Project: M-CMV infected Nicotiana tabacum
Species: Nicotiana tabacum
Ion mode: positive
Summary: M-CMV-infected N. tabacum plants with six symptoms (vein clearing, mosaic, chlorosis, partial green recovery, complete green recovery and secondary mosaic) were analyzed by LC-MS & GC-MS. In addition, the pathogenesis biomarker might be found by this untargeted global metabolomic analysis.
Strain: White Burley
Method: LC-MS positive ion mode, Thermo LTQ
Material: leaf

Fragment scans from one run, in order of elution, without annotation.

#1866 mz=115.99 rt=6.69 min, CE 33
intense, >50%: 83.86, 116.00
faint, <15%: 96.92, 86.88

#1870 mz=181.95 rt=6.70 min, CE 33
intense, >50%: 134.01
moderate, 15-50%: 133.00, 134.95
faint, <15%: 163.97, 148.94, 163.09, 150.06, 136.05, 165.05

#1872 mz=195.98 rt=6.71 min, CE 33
intense, >50%: 163.93
faint, <15%: 163.30, 181.92

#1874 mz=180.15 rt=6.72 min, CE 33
intense, >50%: 133.98, 132.95, 163.09
moderate, 15-50%: 135.06, 162.19
faint, <15%: 131.96, 160.94, 151.03, 146.90

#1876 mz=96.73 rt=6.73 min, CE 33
intense, >50%: 96.90
faint, <15%: 78.89, 69.00

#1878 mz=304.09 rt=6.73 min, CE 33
intense, >50%: 286.84
moderate, 15-50%: 199.09
faint, <15%: 285.72

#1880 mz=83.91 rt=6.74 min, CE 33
intense, >50%: 83.82

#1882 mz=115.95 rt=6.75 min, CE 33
intense, >50%: 83.91, 115.95
faint, <15%: 96.88, 86.85

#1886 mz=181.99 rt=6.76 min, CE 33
intense, >50%: 134.08
moderate, 15-50%: 133.10, 134.99
faint, <15%: 164.00, 163.04, 148.81, 136.07, 149.92, 162.02, 165.10

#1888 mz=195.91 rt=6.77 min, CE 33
intense, >50%: 163.88
faint, <15%: 162.95, 181.94

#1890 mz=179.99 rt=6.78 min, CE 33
intense, >50%: 162.97, 132.94, 133.97
moderate, 15-50%: 162.19, 131.90
faint, <15%: 134.94, 160.90, 150.97, 147.04, 122.95, 148.06, 152.09

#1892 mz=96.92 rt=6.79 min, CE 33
intense, >50%: 96.87
faint, <15%: 78.76, 68.89

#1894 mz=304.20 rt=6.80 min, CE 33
intense, >50%: 286.94
moderate, 15-50%: 199.09
faint, <15%: 286.05

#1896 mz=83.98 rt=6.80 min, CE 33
intense, >50%: 83.89

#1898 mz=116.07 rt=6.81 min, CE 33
intense, >50%: 83.84, 115.99
faint, <15%: 96.86, 86.86

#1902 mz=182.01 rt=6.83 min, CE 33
intense, >50%: 134.05
moderate, 15-50%: 132.99, 135.04
faint, <15%: 163.99, 163.08, 148.83, 135.96, 162.02, 165.00

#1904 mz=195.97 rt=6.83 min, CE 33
intense, >50%: 164.05
moderate, 15-50%: 163.16
faint, <15%: 177.98, 177.15, 181.87, 179.03

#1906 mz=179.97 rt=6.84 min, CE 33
intense, >50%: 162.97, 132.99
moderate, 15-50%: 133.92, 162.16
faint, <15%: 131.90, 134.92, 160.89, 146.91, 151.03, 152.13, 147.92, 145.09

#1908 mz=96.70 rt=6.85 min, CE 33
intense, >50%: 96.86
faint, <15%: 79.00

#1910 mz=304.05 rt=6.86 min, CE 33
intense, >50%: 286.93
moderate, 15-50%: 199.17, 286.20

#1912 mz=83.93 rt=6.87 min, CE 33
intense, >50%: 83.90
faint, <15%: 83.11

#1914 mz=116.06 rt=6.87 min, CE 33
intense, >50%: 83.86, 115.98
faint, <15%: 96.96, 86.90

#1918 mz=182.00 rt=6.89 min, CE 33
intense, >50%: 134.02, 133.11
moderate, 15-50%: 135.01
faint, <15%: 163.97, 163.01, 136.13, 149.01, 162.04, 165.05

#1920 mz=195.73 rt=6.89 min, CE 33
intense, >50%: 163.84
moderate, 15-50%: 162.89
faint, <15%: 178.06, 177.14, 179.02, 181.86

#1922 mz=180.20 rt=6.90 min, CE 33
intense, >50%: 133.99, 132.89, 163.09
moderate, 15-50%: 134.95, 162.13
faint, <15%: 131.84, 161.05, 151.00, 152.07, 122.84

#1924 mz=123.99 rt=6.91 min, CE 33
intense, >50%: 106.85, 123.97
faint, <15%: 106.23, 67.85, 94.97

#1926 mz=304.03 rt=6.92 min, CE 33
intense, >50%: 286.96
moderate, 15-50%: 199.09
faint, <15%: 285.63

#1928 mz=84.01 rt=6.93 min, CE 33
intense, >50%: 83.88

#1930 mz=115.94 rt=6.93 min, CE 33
intense, >50%: 83.79, 115.90
faint, <15%: 96.91, 86.84

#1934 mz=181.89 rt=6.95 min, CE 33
intense, >50%: 134.00
moderate, 15-50%: 132.97, 135.05
faint, <15%: 163.91, 162.99, 135.99, 161.89
